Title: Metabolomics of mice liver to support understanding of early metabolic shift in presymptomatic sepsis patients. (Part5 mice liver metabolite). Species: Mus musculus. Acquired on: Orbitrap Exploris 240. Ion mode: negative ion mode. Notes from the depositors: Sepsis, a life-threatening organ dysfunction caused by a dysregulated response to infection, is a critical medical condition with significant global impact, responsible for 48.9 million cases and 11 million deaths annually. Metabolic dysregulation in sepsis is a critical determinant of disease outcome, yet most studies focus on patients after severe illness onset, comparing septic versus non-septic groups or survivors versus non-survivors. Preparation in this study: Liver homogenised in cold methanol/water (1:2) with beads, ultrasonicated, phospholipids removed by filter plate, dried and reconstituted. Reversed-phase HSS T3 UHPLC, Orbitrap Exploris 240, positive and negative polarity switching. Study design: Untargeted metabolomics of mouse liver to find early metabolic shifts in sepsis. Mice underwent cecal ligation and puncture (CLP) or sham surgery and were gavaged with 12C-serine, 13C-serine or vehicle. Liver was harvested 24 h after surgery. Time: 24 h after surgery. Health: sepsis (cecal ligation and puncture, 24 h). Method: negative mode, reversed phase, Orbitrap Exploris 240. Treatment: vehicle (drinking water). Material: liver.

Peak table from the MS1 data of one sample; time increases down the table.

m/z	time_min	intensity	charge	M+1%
274.906	2.34	6.4e4	-	-
326.964	2.34	6.3e4	-	-
159.869	2.34	5.8e4	-	-
406.959	2.34	4.7e4	-	-
308.885	2.34	4.6e4	-	-
350.925	2.34	4.6e4	-	-
238.948	2.34	4.4e4	-	-
284.934	2.34	4.3e4	-	-
439.904	2.34	4.1e4	-	-
185.947	2.34	4.0e4	-	-
310.882	2.34	3.9e4	-	-
172.830	2.34	3.8e4	-	-
338.971	2.34	3.8e4	-	-
290.971	2.34	3.6e4	-	-
170.833	2.35	7.0e4	-	-
168.836	2.35	4.7e4	-	-
295.903	2.40	8.0e4	-	-
305.932	2.40	6.8e4	-	-
285.874	2.40	6.4e4	-	-
287.871	2.40	4.6e4	-	-
277.937	2.40	4.0e4	-	-
115.004	2.42	6.4e4	-	-
235.076	2.42	6.2e4	-	-
145.941	2.43	4.4e4	-	-
344.866	2.45	5.7e4	-	-
238.858	2.45	4.1e4	-	-
153.900	2.45	3.9e4	-	-
126.881	2.46	1.4e5	-	-
128.878	2.46	9.1e4	-	-
187.861	2.46	8.9e4	-	-
189.858	2.46	5.7e4	-	-
193.877	2.46	4.5e4	-	-
197.890	2.46	4.5e4	-	-
334.838	2.46	4.5e4	1	21
248.887	2.46	4.0e4	-	-
240.855	2.46	3.8e4	-	-
210.950	2.46	3.8e4	-	-
258.182	2.49	1.2e5	1	10
256.955	2.49	9.9e4	-	-
359.996	2.49	6.0e4	-	-
358.988	2.49	4.2e4	-	-
160.842	2.50	2.9e5	-	-
183.848	2.50	8.2e4	-	-
185.845	2.50	5.6e4	-	-
228.960	2.50	3.7e4	-	-
267.848	2.50	3.7e4	-	-
257.819	2.51	8.5e4	-	-
231.871	2.51	7.0e4	-	-
265.851	2.51	4.7e4	-	-
219.845	2.52	2.3e5	-	-
229.874	2.52	2.0e5	-	-
221.842	2.53	1.5e5	-	-
197.808	2.54	9.6e4	-	-
163.847	2.56	2.3e5	-	-
161.850	2.56	2.1e5	-	-
129.936	2.56	1.7e5	-	-
195.811	2.56	9.1e4	-	-
165.844	2.56	8.0e4	-	-
230.843	2.56	5.2e4	-	-
199.805	2.56	5.0e4	-	-
119.908	2.56	4.3e4	-	-
656.715	2.58	6.5e4	-	-
102.949	2.59	2.9e5	-	-
134.988	2.61	8.6e4	-	-
345.966	2.63	2.9e5	-	-
218.939	2.63	2.7e5	-	-
298.906	2.63	2.6e5	1	6
309.989	2.63	2.4e5	1	10
217.931	2.63	1.9e5	-	-
292.871	2.63	1.6e5	-	-
227.960	2.63	1.6e5	-	-
262.015	2.63	1.3e5	-	-
244.963	2.63	1.2e5	-	-
208.910	2.63	1.2e5	-	-
256.894	2.63	1.1e5	-	-
290.010	2.63	1.0e5	-	-
347.963	2.63	9.9e4	-	-
381.943	2.63	9.5e4	-	-
275.907	2.63	9.5e4	-	-
255.822	2.63	9.3e4	-	-
234.934	2.63	8.8e4	-	-
312.911	2.63	8.7e4	-	-
244.004	2.63	8.2e4	-	-
348.888	2.63	7.9e4	-	-
373.890	2.63	7.9e4	-	-
220.936	2.63	7.0e4	-	-
250.905	2.63	6.7e4	-	-
210.907	2.63	6.7e4	-	-
383.940	2.63	6.5e4	-	-
260.934	2.63	6.5e4	-	-
311.883	2.63	5.5e4	-	-
256.963	2.63	5.0e4	-	-
225.934	2.63	4.5e4	-	-
548.825	2.63	4.5e4	1	32
330.917	2.63	4.4e4	-	-
313.880	2.63	4.3e4	-	-
253.909	2.64	1.4e5	-	-
255.905	2.64	6.8e4	-	-
385.891	2.64	6.5e4	1	25
219.928	2.64	6.4e4	-	-
322.940	2.64	5.6e4	-	-
210.958	2.64	5.5e4	-	-
350.885	2.64	5.1e4	-	-
363.861	2.64	3.8e4	-	-
344.887	2.64	3.7e4	-	-
304.145	2.67	3.8e4	-	-
102.934	2.70	8.2e4	-	-
240.872	2.70	5.3e4	-	-
192.929	2.77	4.0e4	-	-
228.846	2.78	7.6e4	-	-
267.146	2.78	6.6e4	-	-
144.078	2.84	4.1e4	-	-
291.920	2.85	8.9e4	-	-
365.942	2.85	5.5e4	-	-
323.903	2.85	4.0e4	-	-
310.932	2.87	8.2e4	-	-
285.931	2.87	5.9e4	-	-
295.959	2.87	4.6e4	-	-
325.900	2.87	3.7e4	-	-
133.907	2.97	1.0e5	-	-
263.071	2.98	4.4e4	-	-
102.934	3.02	8.0e4	-	-
463.793	3.04	5.0e4	-	-
322.003	3.08	5.8e4	-	-
332.031	3.09	7.1e4	-	-
311.974	3.09	6.1e4	-	-
313.971	3.09	3.8e4	-	-
327.965	3.17	5.9e4	-	-
337.994	3.17	4.5e4	-	-
317.937	3.18	1.2e5	1	11
187.874	3.26	2.1e5	-	-
238.875	3.26	1.5e5	-	-
133.907	3.26	1.1e5	-	-
275.919	3.26	1.1e5	-	-
143.884	3.26	1.0e5	-	-
85.947	3.26	9.7e4	-	-
119.908	3.26	8.3e4	-	-
283.856	3.26	8.2e4	-	-
242.887	3.26	7.2e4	-	-
148.919	3.26	5.7e4	-	-
122.894	3.26	5.4e4	-	-
126.874	3.26	4.4e4	-	-
130.936	3.26	3.6e4	-	-
123.902	3.27	1.8e5	-	-
137.036	3.35	1.1e5	-	-
242.078	3.36	4.2e4	-	-
102.934	3.37	7.9e4	-	-
249.091	3.37	7.5e4	-	-
173.987	3.40	2.2e5	-	-
145.941	3.43	5.1e4	-	-
484.789	3.45	3.8e4	-	-
654.720	3.47	3.7e4	-	-
338.859	3.48	6.6e4	-	-
244.130	3.49	9.6e4	1	11
656.715	3.51	1.1e5	1	35
453.786	3.51	6.3e4	1	20
153.913	3.52	1.6e5	-	-
252.916	3.52	8.0e4	-	-
352.853	3.52	7.2e4	-	-
500.785	3.52	4.3e4	1	18
116.929	3.53	2.8e5	-	-
219.863	3.53	2.0e5	-	-
189.871	3.53	1.4e5	-	-
144.923	3.53	1.3e5	-	-
173.926	3.53	1.2e5	-	-
293.885	3.53	1.2e5	-	-
213.873	3.53	1.1e5	-	-
133.907	3.53	1.1e5	-	-
148.879	3.53	9.8e4	-	-
123.878	3.53	9.5e4	-	-
265.890	3.53	9.4e4	-	-
248.904	3.53	9.2e4	-	-
85.947	3.53	8.8e4	-	-
91.912	3.53	8.7e4	-	-
220.909	3.53	7.1e4	-	-
119.908	3.53	7.0e4	-	-
145.881	3.53	6.4e4	-	-
210.879	3.53	6.3e4	-	-
157.863	3.53	5.2e4	-	-
171.879	3.53	4.9e4	-	-
285.853	3.53	4.5e4	-	-
130.937	3.53	3.9e4	-	-
115.921	3.53	3.8e4	-	-
101.934	3.53	3.8e4	-	-
159.860	3.53	3.8e4	-	-
163.897	3.53	3.7e4	-	-
173.093	3.56	2.0e5	1	7
203.104	3.56	6.9e4	-	-
223.902	3.59	1.3e5	-	-
494.790	3.62	8.4e4	-	-
188.056	3.64	1.4e5	-	-
102.934	3.64	7.7e4	-	-
308.864	3.64	4.4e4	-	-
611.718	3.65	4.1e4	-	-
309.856	3.66	4.4e4	-	-
145.941	3.67	4.9e4	-	-
466.792	3.70	3.9e4	-	-
496.790	3.71	5.7e4	-	-
498.785	3.71	5.5e4	-	-
455.787	3.71	3.7e4	-	-
554.124	3.72	1.9e5	1	24
236.930	3.72	1.0e5	-	-
179.936	3.74	1.5e5	-	-
155.910	3.74	5.5e4	-	-
119.908	3.74	4.7e4	-	-
295.882	3.74	4.5e4	-	-
151.897	3.74	4.1e4	-	-
169.907	3.78	6.9e4	-	-
244.130	3.79	2.1e5	1	13
165.005	3.79	1.5e5	-	-
117.936	3.80	4.3e4	-	-
145.941	3.82	4.8e4	-	-
238.858	3.82	3.7e4	-	-
276.018	3.84	1.6e5	-	-
342.997	3.84	1.5e5	-	-
360.099	3.84	1.2e5	-	-
264.981	3.84	1.1e5	-	-
596.882	3.84	9.2e4	1	25
231.020	3.84	7.7e4	-	-
389.003	3.84	7.1e4	-	-
433.948	3.84	6.3e4	1	37
254.952	3.84	5.1e4	-	-
265.989	3.84	5.0e4	-	-
321.015	3.84	4.9e4	-	-
332.968	3.84	4.5e4	-	-
284.025	3.84	4.1e4	-	-
421.948	3.84	3.7e4	-	-
287.987	3.84	3.6e4	-	-
392.945	3.84	3.6e4	-	-
213.918	3.85	5.6e4	-	-
266.978	3.85	3.8e4	-	-
153.900	3.86	5.5e4	-	-
183.848	3.86	4.7e4	-	-
346.056	3.86	3.7e4	-	-
163.941	3.90	2.3e5	-	-
199.899	3.91	2.0e5	-	-
133.907	3.91	1.1e5	-	-
303.913	3.91	9.0e4	-	-
304.869	4.02	1.9e5	-	-
353.060	4.02	1.9e5	1	20
331.078	4.02	1.6e5	1	12
444.011	4.02	1.4e5	1	32
399.065	4.02	1.2e5	1	10
606.944	4.02	1.0e5	1	36
265.015	4.02	9.7e4	-	-
277.041	4.02	8.3e4	-	-
267.012	4.02	7.8e4	-	-
231.054	4.02	7.0e4	-	-
294.088	4.02	6.3e4	-	-
343.031	4.02	5.9e4	-	-
213.918	4.02	5.4e4	-	-
300.992	4.02	4.2e4	-	-
302.063	4.02	4.1e4	-	-
302.989	4.02	3.6e4	-	-
426.230	4.04	2.6e5	-	-
286.081	4.04	2.6e5	1	8
275.044	4.04	2.5e5	-	-
241.083	4.04	1.6e5	-	-
494.217	4.04	1.3e5	-	-
379.218	4.04	1.3e5	-	-
276.052	4.04	1.3e5	-	-
187.109	4.04	1.2e5	-	-
283.077	4.04	7.2e4	-	-
425.224	4.04	6.5e4	-	-
336.235	4.04	6.4e4	-	-
448.212	4.04	6.1e4	-	-
298.050	4.04	5.8e4	-	-
432.011	4.04	5.0e4	-	-
403.008	4.04	4.7e4	-	-
161.894	4.04	4.4e4	-	-
210.884	4.04	4.0e4	-	-
493.211	4.04	3.7e4	-	-
284.066	4.05	1.5e5	-	-
136.863	4.05	1.3e5	-	-
123.902	4.10	1.8e5	-	-
141.913	4.10	6.5e4	-	-
500.785	4.12	3.7e4	-	-
511.793	4.13	1.7e5	1	24
465.787	4.13	1.3e5	-	-
98.907	4.13	5.2e4	-	-
263.866	4.13	4.6e4	-	-
104.929	4.13	3.7e4	-	-
233.931	4.15	1.7e5	1	5
237.930	4.15	4.3e4	-	-
116.929	4.16	2.2e5	-	-
348.859	4.16	2.1e5	-	-
101.941	4.16	1.7e5	-	-
203.889	4.16	7.5e4	-	-
205.936	4.16	5.9e4	-	-
106.944	4.16	4.2e4	-	-
143.935	4.17	1.6e5	-	-
158.908	4.17	8.6e4	-	-
146.931	4.17	5.5e4	-	-
190.888	4.17	3.8e4	-	-
290.929	4.17	3.7e4	-	-
596.882	4.18	1.7e5	-	-
266.978	4.18	1.0e5	-	-
681.971	4.18	8.6e4	1	41
213.918	4.18	8.0e4	-	-
166.051	4.18	6.5e4	-	-
299.007	4.18	6.1e4	-	-
431.954	4.18	3.7e4	-	-
433.948	4.19	2.6e5	1	26
321.015	4.19	2.5e5	1	10
445.188	4.19	2.3e5	-	-
350.070	4.19	2.0e5	1	18
220.991	4.19	1.9e5	-	-
358.104	4.19	1.8e5	1	19
273.015	4.19	1.4e5	-	-
559.181	4.19	9.4e4	-	-
103.920	4.19	9.3e4	-	-
392.945	4.19	8.7e4	1	21
306.080	4.19	8.6e4	-	-
404.109	4.19	8.6e4	-	-
292.000	4.19	5.8e4	-	-
852.300	4.19	5.7e4	-	-
248.023	4.19	5.6e4	-	-
232.028	4.19	5.6e4	-	-
87.925	4.19	5.4e4	-	-
317.021	4.19	5.2e4	-	-
219.983	4.19	5.1e4	-	-
363.107	4.19	5.0e4	-	-
319.036	4.19	4.5e4	-	-
293.008	4.19	4.5e4	-	-
396.076	4.19	4.3e4	-	-
576.283	4.19	4.2e4	-	-
314.114	4.19	4.1e4	-	-
246.056	4.19	4.0e4	-	-
230.012	4.19	3.9e4	-	-
428.086	4.20	2.9e5	1	19
284.026	4.20	2.2e5	1	9
349.868	4.20	1.1e5	1	17
421.948	4.20	1.0e5	-	-
254.952	4.20	9.7e4	-	-
287.987	4.20	9.5e4	-	-
332.969	4.20	8.5e4	-	-
255.960	4.20	7.9e4	-	-
377.151	4.20	7.2e4	-	-
377.089	4.20	6.8e4	-	-
464.063	4.20	6.4e4	-	-
222.988	4.20	6.3e4	-	-
89.941	4.20	6.1e4	-	-
608.121	4.20	6.0e4	-	-
387.943	4.20	5.8e4	-	-
257.957	4.20	5.7e4	-	-
256.948	4.20	5.7e4	-	-
288.995	4.20	5.6e4	-	-
333.976	4.20	5.5e4	-	-
373.076	4.20	5.4e4	-	-
523.032	4.20	5.0e4	-	-
344.005	4.20	5.0e4	-	-
229.025	4.20	4.8e4	-	-
423.948	4.20	4.7e4	-	-
370.162	4.20	4.5e4	-	-
274.022	4.20	4.3e4	-	-
507.037	4.20	4.3e4	-	-
472.096	4.20	4.2e4	-	-
384.096	4.20	4.1e4	-	-
403.087	4.20	3.6e4	-	-
342.997	4.21	2.9e5	-	-
126.881	4.21	1.8e5	-	-
389.003	4.21	1.5e5	-	-
219.081	4.21	7.0e4	-	-
193.877	4.21	6.5e4	-	-
317.998	4.21	6.2e4	-	-
153.900	4.21	5.3e4	-	-
538.876	4.21	5.0e4	-	-
579.879	4.21	4.2e4	1	29
292.926	4.21	4.0e4	-	-
597.884	4.21	4.0e4	-	-
136.910	4.23	1.8e5	-	-
170.871	4.23	1.6e5	-	-
128.878	4.23	1.3e5	-	-
172.868	4.23	1.0e5	-	-
182.897	4.23	5.4e4	-	-
197.890	4.23	5.3e4	-	-
307.969	4.23	5.1e4	-	-
149.887	4.23	4.4e4	-	-
92.920	4.23	4.1e4	-	-
180.900	4.24	1.7e5	-	-
162.893	4.24	9.5e4	-	-
326.830	4.24	7.3e4	-	-
189.858	4.24	6.5e4	-	-
159.894	4.24	6.3e4	-	-
138.907	4.24	6.2e4	-	-
235.076	4.24	5.7e4	-	-
158.893	4.24	3.9e4	-	-
343.946	4.24	3.8e4	-	-
163.929	4.24	3.7e4	-	-
248.904	4.25	8.6e4	-	-
160.893	4.25	7.4e4	-	-
656.715	4.25	6.3e4	-	-
156.895	4.25	5.5e4	-	-
164.895	4.25	4.9e4	-	-
498.784	4.25	4.1e4	-	-
362.042	4.26	5.1e4	-	-
352.013	4.26	4.7e4	-	-
341.984	4.26	4.6e4	-	-
274.974	4.28	1.6e5	-	-
130.051	4.28	1.3e5	-	-
